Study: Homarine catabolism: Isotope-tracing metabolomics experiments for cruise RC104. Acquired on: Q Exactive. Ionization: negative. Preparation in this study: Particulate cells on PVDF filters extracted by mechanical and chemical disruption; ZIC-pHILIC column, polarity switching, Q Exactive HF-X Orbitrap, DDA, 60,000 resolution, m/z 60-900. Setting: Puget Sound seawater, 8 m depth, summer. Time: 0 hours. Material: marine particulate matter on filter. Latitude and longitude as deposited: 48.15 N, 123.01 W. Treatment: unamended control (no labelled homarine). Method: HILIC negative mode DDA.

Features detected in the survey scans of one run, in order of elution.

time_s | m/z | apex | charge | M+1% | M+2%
241 | 113.0343 | 1.2e4 | - | - | -
243 | 111.0550 | 4.9e4 | - | - | -
243 | 111.0187 | 3.1e4 | - | - | -
243 | 186.0775 | 3.0e4 | - | - | -
243 | 114.0183 | 2.6e4 | - | - | -
243 | 90.0084 | 2.3e4 | - | - | -
245 | 122.0234 | 2.8e4 | - | - | -
245 | 212.1241 | 1.4e4 | - | - | -
245 | 143.9144 | 1.2e4 | - | - | -
247 | 61.0168 | 5.8e4 | - | - | -
248 | 61.0168 | 8.2e4 | - | - | -
249 | 61.1150 | 8.5e4 | - | - | -
249 | 167.9307 | 2.6e4 | - | - | -
249 | 170.9958 | 1.5e4 | - | - | -
251 | 61.0030 | 1.5e4 | - | - | -
251 | 132.0191 | 1.2e4 | - | - | -
252 | 61.0360 | 4.3e4 | - | - | -
252 | 213.0110 | 1.4e4 | - | - | -
252 | 211.7861 | 1.3e4 | - | - | -
253 | 155.0008 | 4.3e4 | - | - | -
253 | 61.0019 | 1.5e4 | - | - | -
253 | 273.9165 | 1.3e4 | - | - | -
253 | 160.9714 | 1.2e4 | - | - | -
255 | 63.9912 | 1.2e4 | - | - | -
257 | 87.0074 | 7.5e4 | - | - | -
257 | 145.0508 | 6.5e4 | - | - | -
257 | 130.0398 | 4.7e4 | - | - | -
257 | 121.0507 | 4.1e4 | - | - | -
257 | 118.0398 | 3.9e4 | - | - | -
257 | 131.0350 | 3.8e4 | - | - | -
257 | 133.0508 | 3.6e4 | - | - | -
257 | 159.0664 | 2.0e4 | - | - | -
257 | 111.0074 | 1.2e4 | - | - | -
259 | 217.1185 | 1.5e4 | - | - | -
259 | 103.0387 | 1.4e4 | - | - | -
259 | 212.3616 | 1.2e4 | - | - | -
259 | 114.9004 | 1.2e4 | - | - | -
259 | 294.1788 | 1.2e4 | - | - | -
259 | 61.0055 | 1.1e4 | - | - | -
260 | 61.0167 | 7.5e4 | - | - | -
260 | 147.0664 | 2.2e4 | - | - | -
260 | 134.0711 | 1.7e4 | - | - | -
260 | 98.0346 | 1.2e4 | - | - | -
261 | 136.0504 | 4.3e4 | - | - | -
261 | 297.1526 | 1.4e4 | - | - | -
261 | 139.0024 | 1.2e4 | - | - | -
262 | 98.9655 | 2.4e4 | - | - | -
264 | 61.0167 | 6.2e4 | - | - | -
265 | 152.0376 | 2.1e4 | - | - | -
266 | 115.0387 | 6.8e4 | - | - | -
266 | 235.9530 | 1.8e4 | - | - | -
269 | 211.2789 | 5.0e4 | - | - | -
269 | 101.0230 | 1.2e4 | - | - | -
269 | 337.3301 | 1.1e4 | - | - | -
270 | 212.0175 | 3.4e4 | - | - | -
270 | 212.1224 | 2.0e4 | - | - | -
270 | 112.9843 | 1.6e4 | - | - | -
270 | 95.0125 | 1.1e4 | - | - | -
272 | 211.9113 | 3.4e4 | - | - | -
272 | 212.1324 | 3.0e4 | - | - | -
272 | 215.0819 | 2.0e4 | - | - | -
272 | 273.9165 | 1.4e4 | - | - | -
272 | 211.0663 | 1.3e4 | - | - | -
272 | 132.0191 | 1.1e4 | - | - | -
273 | 145.0508 | 5.7e4 | - | - | -
273 | 120.0554 | 4.9e4 | - | - | -
273 | 157.0509 | 3.2e4 | - | - | -
273 | 186.0775 | 2.6e4 | - | - | -
273 | 212.0256 | 1.8e4 | - | - | -
273 | 175.0615 | 1.8e4 | - | - | -
273 | 114.9331 | 1.2e4 | - | - | -
274 | 108.9951 | 1.5e4 | - | - | -
274 | 135.0345 | 1.5e4 | - | - | -
276 | 162.0662 | 1.7e4 | - | - | -
276 | 61.0206 | 1.2e4 | - | - | -
276 | 123.0187 | 1.2e4 | - | - | -
277 | 134.8638 | 1.4e4 | - | - | -
277 | 215.0991 | 1.3e4 | - | - | -
278 | 212.8759 | 1.7e4 | - | - | -
278 | 198.9536 | 1.3e4 | - | - | -
279 | 61.1149 | 8.0e4 | - | - | -
279 | 172.9569 | 4.9e4 | - | - | -
279 | 125.8990 | 2.3e4 | - | - | -
282 | 92.0240 | 6.1e4 | - | - | -
282 | 138.0661 | 2.6e4 | - | - | -
282 | 66.0084 | 1.6e4 | - | - | -
282 | 134.0711 | 1.3e4 | - | - | -
283 | 111.0550 | 3.6e4 | - | - | -
283 | 121.0506 | 3.3e4 | - | - | -
284 | 145.0508 | 7.0e4 | - | - | -
284 | 105.0444 | 6.9e4 | - | - | -
284 | 131.0351 | 4.1e4 | - | - | -
284 | 146.0711 | 2.7e4 | - | - | -
284 | 147.0664 | 2.0e4 | - | - | -
284 | 108.0554 | 2.0e4 | - | - | -
284 | 178.9330 | 1.1e4 | - | - | -
286 | 114.0183 | 2.4e4 | - | - | -
286 | 154.9463 | 1.6e4 | - | - | -
287 | 204.9123 | 3.0e4 | - | - | -
288 | 118.9407 | 1.5e4 | - | - | -
290 | 250.0362 | 2.2e4 | - | - | -
290 | 104.9267 | 1.2e4 | - | - | -
291 | 149.0597 | 1.6e4 | - | - | -
291 | 61.0034 | 1.4e4 | - | - | -
292 | 188.9044 | 1.1e4 | - | - | -
292 | 95.9843 | 1.1e4 | - | - | -
294 | 265.1569 | 2.1e4 | - | - | -
294 | 61.0140 | 2.0e4 | - | - | -
295 | 61.0168 | 5.2e4 | - | - | -
295 | 211.9115 | 4.9e4 | - | - | -
295 | 101.0231 | 1.5e4 | - | - | -
295 | 145.9696 | 1.2e4 | - | - | -
295 | 211.7862 | 1.1e4 | - | - | -
296 | 156.9420 | 1.4e4 | - | - | -
297 | 145.0507 | 4.3e4 | - | - | -
299 | 211.2790 | 4.0e4 | - | - | -
299 | 157.0104 | 1.4e4 | - | - | -
300 | 141.0002 | 8.4e4 | - | - | -
300 | 207.0657 | 4.3e4 | - | - | -
300 | 212.0186 | 2.0e4 | - | - | -
300 | 329.0848 | 1.7e4 | - | - | -
300 | 128.0341 | 1.3e4 | - | - | -
300 | 474.2856 | 1.1e4 | - | - | -
301 | 129.0181 | 5.7e4 | - | - | -
302 | 355.1869 | 1.5e4 | - | - | -
304 | 61.9901 | 2.9e4 | - | - | -
304 | 186.9576 | 1.9e4 | - | - | -
304 | 231.9428 | 1.8e4 | - | - | -
304 | 77.9682 | 1.1e4 | - | - | -
306 | 252.9298 | 2.7e4 | - | - | -
306 | 135.0493 | 1.9e4 | - | - | -
306 | 101.0341 | 1.1e4 | - | - | -
308 | 63.9912 | 5.7e4 | - | - | -
308 | 212.0172 | 3.4e4 | - | - | -
308 | 197.0420 | 2.2e4 | - | - | -
308 | 123.6505 | 1.1e4 | - | - | -
309 | 61.0364 | 2.4e4 | - | - | -
309 | 149.0596 | 1.3e4 | - | - | -
309 | 103.9189 | 1.1e4 | - | - | -
310 | 73.0281 | 6.7e4 | - | - | -
310 | 62.9840 | 2.7e4 | - | - | -
310 | 61.0257 | 1.8e4 | - | - | -
310 | 243.8989 | 1.6e4 | - | - | -
310 | 94.9851 | 1.4e4 | - | - | -
310 | 160.0142 | 1.3e4 | - | - | -
311 | 93.0000 | 6.5e4 | - | - | -
311 | 212.1322 | 3.2e4 | - | - | -
311 | 160.9532 | 1.6e4 | - | - | -
313 | 207.0867 | 1.2e4 | - | - | -
314 | 145.0508 | 7.8e4 | - | - | -
314 | 130.0398 | 5.1e4 | - | - | -
314 | 133.0506 | 4.9e4 | - | - | -
314 | 148.0505 | 4.3e4 | - | - | -
314 | 171.0666 | 4.1e4 | - | - | -
314 | 131.0350 | 3.6e4 | - | - | -
314 | 124.0503 | 3.4e4 | - | - | -
314 | 157.0509 | 3.3e4 | - | - | -
314 | 121.0507 | 3.3e4 | - | - | -
314 | 122.0347 | 2.7e4 | - | - | -
314 | 186.0775 | 2.1e4 | - | - | -
314 | 108.0554 | 2.1e4 | - | - | -
314 | 273.9166 | 2.0e4 | - | - | -
314 | 146.0712 | 1.9e4 | - | - | -
314 | 175.0616 | 1.7e4 | - | - | -
314 | 148.9690 | 1.4e4 | - | - | -
314 | 251.0315 | 1.3e4 | - | - | -
314 | 132.0191 | 1.2e4 | - | - | -
314 | 113.0343 | 1.1e4 | - | - | -
315 | 292.9224 | 1.8e4 | - | - | -
315 | 95.9843 | 1.2e4 | - | - | -
317 | 211.2788 | 4.4e4 | - | - | -
317 | 112.9843 | 1.4e4 | - | - | -
317 | 61.0047 | 1.2e4 | - | - | -
318 | 61.9980 | 3.1e4 | - | - | -
320 | 61.9780 | 1.4e4 | - | - | -
320 | 184.0065 | 1.2e4 | - | - | -
320 | 313.9092 | 1.1e4 | - | - | -
320 | 117.0908 | 1.1e4 | - | - | -
321 | 71.0125 | 3.7e4 | - | - | -
321 | 137.0345 | 2.2e4 | - | - | -
321 | 171.1016 | 1.3e4 | - | - | -
321 | 273.0760 | 1.3e4 | - | - | -
322 | 212.1303 | 3.8e4 | - | - | -
322 | 94.9734 | 1.1e4 | - | - | -
323 | 61.0089 | 1.2e4 | - | - | -
324 | 211.7862 | 1.3e4 | - | - | -
326 | 212.0173 | 3.8e4 | - | - | -
326 | 212.1229 | 1.8e4 | - | - | -
326 | 96.9104 | 1.3e4 | - | - | -
327 | 212.0939 | 8.5e4 | - | - | -
327 | 133.0507 | 2.6e4 | - | - | -
327 | 215.8369 | 1.9e4 | - | - | -
327 | 101.0230 | 1.3e4 | - | - | -
327 | 212.3617 | 1.2e4 | - | - | -
327 | 131.0701 | 1.2e4 | - | - | -
329 | 207.9443 | 3.8e4 | - | - | -
329 | 236.1243 | 2.2e4 | - | - | -
329 | 247.9372 | 1.2e4 | - | - | -
330 | 212.1314 | 4.0e4 | - | - | -
330 | 61.0360 | 3.7e4 | - | - | -
